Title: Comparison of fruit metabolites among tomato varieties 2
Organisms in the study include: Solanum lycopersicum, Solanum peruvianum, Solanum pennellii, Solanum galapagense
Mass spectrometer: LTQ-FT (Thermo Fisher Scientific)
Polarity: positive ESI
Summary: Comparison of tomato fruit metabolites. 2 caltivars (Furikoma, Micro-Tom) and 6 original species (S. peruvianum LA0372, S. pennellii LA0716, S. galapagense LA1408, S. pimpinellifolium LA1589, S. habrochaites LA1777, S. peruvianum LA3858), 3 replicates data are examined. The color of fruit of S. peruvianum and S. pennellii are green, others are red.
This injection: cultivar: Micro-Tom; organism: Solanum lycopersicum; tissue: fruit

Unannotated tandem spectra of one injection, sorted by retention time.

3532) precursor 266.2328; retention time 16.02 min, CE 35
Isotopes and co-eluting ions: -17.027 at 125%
130.112 42
138.153 103
166.036 152
167.042 47
174.107 118
195.215 126
202.042 538
203.081 67
206.779 81
218.080 74
220.055 968
221.070 115
222.152 121
223.241 53
229.906 60
234.113 287
235.072 60
238.081 999
248.193 100
249.174 289
257.317 298
258.124 175

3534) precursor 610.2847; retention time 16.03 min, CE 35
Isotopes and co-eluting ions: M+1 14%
195.060 141
196.153 61
236.258 72
365.147 66
366.327 124
368.188 51
369.240 103
397.234 405
398.243 999
436.108 69
437.188 106
448.276 510
449.197 931
578.202 355

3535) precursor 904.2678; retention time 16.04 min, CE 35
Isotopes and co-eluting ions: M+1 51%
273.184 123
308.045 470
470.179 88
574.111 99
580.096 250
613.000 99
742.098 999
774.977 52

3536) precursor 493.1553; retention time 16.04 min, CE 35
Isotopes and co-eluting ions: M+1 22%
174.154 51
191.150 155
192.202 96
209.123 406
210.254 395
330.254 156
331.183 261
355.207 127
372.780 108
379.107 136
409.119 55
421.041 174
427.088 59
439.015 200
457.052 999
474.967 922

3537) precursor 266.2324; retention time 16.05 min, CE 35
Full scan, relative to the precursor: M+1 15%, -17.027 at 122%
166.187 109
167.089 102
195.162 177
202.026 475
203.135 45
206.141 42
207.214 49
220.068 941
222.134 61
223.043 50
230.053 45
234.288 163
237.959 999
248.204 142

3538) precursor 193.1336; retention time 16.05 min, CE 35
152.043 41
176.150 999

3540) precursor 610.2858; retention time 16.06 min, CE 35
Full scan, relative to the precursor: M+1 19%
194.978 91
196.051 57
236.255 69
237.244 42
365.375 78
366.348 116
368.197 61
369.258 88
397.174 454
398.293 989
435.471 40
436.313 54
437.281 99
448.165 446
449.253 999
578.212 367
592.280 49

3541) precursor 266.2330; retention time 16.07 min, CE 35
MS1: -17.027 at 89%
166.120 130
167.133 65
174.137 54
195.130 87
202.047 642
220.143 999
222.201 71
238.020 962
239.033 46
248.051 149
249.130 85
258.221 97

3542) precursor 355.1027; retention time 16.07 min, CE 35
163.088 999

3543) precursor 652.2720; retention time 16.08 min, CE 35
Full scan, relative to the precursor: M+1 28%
283.119 136
322.222 57
634.218 999

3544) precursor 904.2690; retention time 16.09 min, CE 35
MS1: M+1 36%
273.192 125
308.063 638
450.792 41
470.234 70
574.082 95
580.135 237
613.043 121
742.033 999
774.896 48

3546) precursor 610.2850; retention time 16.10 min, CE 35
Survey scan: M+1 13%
195.043 156
196.013 48
236.123 66
365.303 48
366.296 111
368.344 75
369.290 87
397.280 465
398.251 999
436.242 77
437.303 87
448.375 575
449.325 955
578.308 382
592.217 45

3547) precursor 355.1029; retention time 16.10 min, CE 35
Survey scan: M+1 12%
163.084 999

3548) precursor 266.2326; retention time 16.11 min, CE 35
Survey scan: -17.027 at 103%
166.103 115
167.079 76
174.106 77
195.094 138
202.062 420
220.206 999
222.264 73
238.000 869
248.101 120
258.280 44

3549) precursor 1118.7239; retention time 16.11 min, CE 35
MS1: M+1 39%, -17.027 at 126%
387.463 999

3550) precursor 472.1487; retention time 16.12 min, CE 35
163.067 999
181.121 42
310.073 95
324.920 280

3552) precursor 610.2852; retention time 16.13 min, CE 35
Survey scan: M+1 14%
195.101 153
196.087 57
236.133 51
237.262 45
365.185 80
366.215 120
368.239 63
369.200 96
397.269 445
398.259 963
436.318 61
437.261 140
448.243 408
449.216 999
578.249 384

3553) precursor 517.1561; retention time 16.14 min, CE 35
163.156 999
324.260 53
324.863 526
354.924 173
499.247 63

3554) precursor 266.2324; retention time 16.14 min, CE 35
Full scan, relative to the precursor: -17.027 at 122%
119.042 96
166.019 138
174.045 51
195.068 149
196.173 63
202.033 555
203.106 53
220.149 892
221.250 101
222.187 61
223.143 67
230.027 46
234.187 63
237.947 999
239.175 46
248.075 190
248.999 206
258.153 129

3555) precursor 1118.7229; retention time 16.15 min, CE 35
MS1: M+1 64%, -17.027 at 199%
793.931 999

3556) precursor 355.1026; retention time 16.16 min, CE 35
145.174 44
163.012 999
192.139 162
193.096 258
309.840 236
326.337 71
337.249 177

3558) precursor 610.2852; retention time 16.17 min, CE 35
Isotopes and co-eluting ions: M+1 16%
195.158 141
196.032 62
236.160 90
237.167 43
365.236 85
366.163 143
368.199 57
369.294 92
397.228 422
398.224 954
436.161 77
437.202 115
448.196 393
449.261 999
578.267 330

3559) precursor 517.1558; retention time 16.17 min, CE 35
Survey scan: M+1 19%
163.087 999
324.843 598
355.008 116

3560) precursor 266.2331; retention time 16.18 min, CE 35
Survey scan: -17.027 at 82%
165.978 139
174.036 67
195.119 126
202.025 539
220.118 394
222.219 74
237.934 999
238.992 60
248.210 98
249.148 41

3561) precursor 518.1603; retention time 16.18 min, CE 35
163.085 999
164.135 679
231.161 48
281.978 53
285.904 64
324.254 45
324.870 239
325.987 423
354.888 65
356.052 178
364.258 52
372.156 51
374.062 45
385.199 70
389.189 260
389.910 49
468.311 51
482.315 44
488.210 46
500.448 217
506.394 72
509.808 121

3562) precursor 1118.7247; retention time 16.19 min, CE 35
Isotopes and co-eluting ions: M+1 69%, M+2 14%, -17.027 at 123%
909.498 238
938.639 999
989.515 370

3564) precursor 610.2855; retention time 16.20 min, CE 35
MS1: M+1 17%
195.118 138
196.248 59
236.096 60
237.186 49
365.193 64
366.171 127
368.186 43
369.327 94
397.250 474
398.331 972
436.329 88
437.321 105
448.249 439
449.261 999
578.293 313

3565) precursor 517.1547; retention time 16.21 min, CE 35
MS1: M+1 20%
163.085 999
324.888 559
354.950 124

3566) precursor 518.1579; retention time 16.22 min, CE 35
163.186 999
164.159 625
320.172 100
324.275 150
325.029 321
325.833 869
338.405 147
339.129 88
355.251 111
356.094 427
371.313 319
389.118 617
399.163 126
418.230 76
434.343 113
442.008 203
449.655 76
482.166 115
500.083 732
501.143 237
502.025 84
508.967 92

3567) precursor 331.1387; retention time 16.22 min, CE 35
165.123 70
169.031 999
175.061 93
177.089 91
184.931 518
210.125 101
235.012 132
235.752 130
241.278 76
247.279 98
252.943 730
255.046 605
273.899 93
285.268 188
286.304 228
287.072 206
294.990 92
302.374 118
310.153 71
313.203 877
314.299 178
321.705 207

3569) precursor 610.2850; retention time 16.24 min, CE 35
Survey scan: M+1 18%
195.129 150
196.222 53
236.125 83
237.206 49
365.209 72
366.218 101
368.268 63
369.313 108
397.236 469
398.309 999
436.331 63
437.234 118
448.189 460
449.224 874
578.176 389

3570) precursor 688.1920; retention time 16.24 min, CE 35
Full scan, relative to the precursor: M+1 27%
273.098 999
284.019 131
315.138 53
393.916 210
416.165 258
417.172 126
435.075 178
555.869 51
566.868 107

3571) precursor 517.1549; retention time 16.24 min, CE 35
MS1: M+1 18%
163.041 999
324.922 475
354.972 92
388.038 82
401.191 44
435.986 48
499.328 112
505.212 71

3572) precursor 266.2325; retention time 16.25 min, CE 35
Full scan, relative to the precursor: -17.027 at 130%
166.097 82
167.185 61
176.859 43
195.209 100
201.936 529
220.135 235
222.219 76
223.177 53
230.022 43
237.992 999
239.048 83
248.114 161
249.220 89
257.843 220

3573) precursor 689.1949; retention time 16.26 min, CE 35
273.089 959
274.094 999
284.085 143
285.059 124
315.250 50
316.166 51
340.123 53
393.818 135
395.018 245
400.081 55
405.994 50
416.049 267
417.057 270
418.185 268
434.987 78
436.100 168
556.939 85
567.935 201

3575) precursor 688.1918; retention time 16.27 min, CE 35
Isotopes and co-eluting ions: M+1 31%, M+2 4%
273.108 999
284.044 146
297.120 46
315.190 62
393.993 200
416.081 252
417.187 162
435.069 171
555.987 58
566.908 104

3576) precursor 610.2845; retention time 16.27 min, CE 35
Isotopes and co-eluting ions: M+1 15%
195.075 155
196.162 81
236.210 73
237.204 45
365.270 56
366.298 129
368.264 58
369.185 95
397.231 460
398.215 999
436.245 78
437.237 108
448.180 472
449.229 998
578.394 339

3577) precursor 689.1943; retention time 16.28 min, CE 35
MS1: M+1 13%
273.136 999
274.197 791
284.130 141
285.092 97
316.169 66
393.858 130
394.898 192
400.162 54
416.118 223
417.080 300
418.172 172
435.011 78
435.937 178
557.040 82
567.051 41
567.932 191

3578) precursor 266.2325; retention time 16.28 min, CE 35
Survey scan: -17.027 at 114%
119.153 136
166.117 135
167.141 96
174.029 98
195.123 197
202.007 799
203.032 56
207.220 200
220.112 385
221.211 77
223.141 82
225.000 65
230.090 45
238.035 999
239.001 55
248.237 303
251.223 98
257.264 291
258.236 148

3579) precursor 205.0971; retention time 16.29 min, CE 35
188.115 999

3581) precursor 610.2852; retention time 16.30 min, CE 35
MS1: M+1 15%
195.122 140
196.227 57
236.219 56
365.313 81
366.195 121
368.265 50
369.233 79
397.212 415
398.222 999
436.251 64
437.227 140
448.214 413
449.197 985
578.216 398

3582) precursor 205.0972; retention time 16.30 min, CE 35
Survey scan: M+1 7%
188.084 999

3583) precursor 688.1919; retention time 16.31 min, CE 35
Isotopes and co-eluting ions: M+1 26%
273.125 999
284.102 122
315.154 69
339.207 44
393.846 195
399.188 48
416.061 304
417.023 159
435.076 192
555.879 63
566.750 108

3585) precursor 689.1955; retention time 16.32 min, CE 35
273.132 999
274.115 854
284.125 150
285.162 160
298.209 43
315.073 41
394.078 124
394.966 213
416.150 176
417.105 245
418.075 211
434.938 60
435.925 153
556.271 57
557.015 76
567.957 84
671.170 48

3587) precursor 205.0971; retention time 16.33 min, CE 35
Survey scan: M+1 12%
188.138 999

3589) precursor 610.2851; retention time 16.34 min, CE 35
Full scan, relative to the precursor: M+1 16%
195.026 120
196.023 43
236.153 73
237.260 45
365.240 45
366.216 102
368.297 54
369.214 92
397.251 411
398.224 999
436.197 46
437.180 111
448.154 455
449.241 934
577.726 86
578.384 315
592.326 52
593.181 41

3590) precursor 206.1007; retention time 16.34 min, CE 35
188.422 62
189.093 999

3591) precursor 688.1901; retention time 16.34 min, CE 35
273.125 999
284.049 121
315.179 44
339.116 47
393.813 190
416.073 310
417.105 160
435.062 135
555.795 57
566.992 95

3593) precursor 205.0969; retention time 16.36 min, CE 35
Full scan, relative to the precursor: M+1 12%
188.075 999

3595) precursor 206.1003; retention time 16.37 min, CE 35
189.081 999

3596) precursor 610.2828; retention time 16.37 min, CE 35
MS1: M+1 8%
195.104 136
196.112 47
236.121 63
365.096 54
366.171 118
368.229 66
369.316 92
397.248 448
398.241 982
436.161 76
437.193 139
448.235 451
449.244 999
578.251 336
592.118 45

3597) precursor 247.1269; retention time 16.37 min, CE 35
85.055 43
172.127 57
175.104 53
187.140 101
189.133 83
201.182 494
203.149 147
205.153 122
206.061 58
211.271 70
217.946 345
219.116 122
223.792 48
225.903 62
229.091 999
237.917 138

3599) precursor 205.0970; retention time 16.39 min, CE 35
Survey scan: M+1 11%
188.116 999

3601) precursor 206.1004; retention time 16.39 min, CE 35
189.005 999

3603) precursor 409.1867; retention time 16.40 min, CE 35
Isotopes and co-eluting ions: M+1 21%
146.074 55
188.181 410
205.126 999

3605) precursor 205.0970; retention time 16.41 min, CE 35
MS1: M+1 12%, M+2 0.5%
188.081 999

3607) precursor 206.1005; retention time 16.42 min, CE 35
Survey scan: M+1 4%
189.082 999

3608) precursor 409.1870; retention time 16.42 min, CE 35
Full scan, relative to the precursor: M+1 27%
188.068 446
205.164 999

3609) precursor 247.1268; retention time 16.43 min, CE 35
143.123 73
158.052 79
161.091 108
165.199 54
175.044 100
185.091 85
187.102 151
189.081 104
199.059 87
201.146 581
203.102 79
204.143 92
205.213 195
211.238 131
217.255 136
218.072 371
219.142 328
223.772 55
229.223 999
230.258 85
237.860 243
238.999 75

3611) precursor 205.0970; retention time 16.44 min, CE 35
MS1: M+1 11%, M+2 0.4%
188.064 999
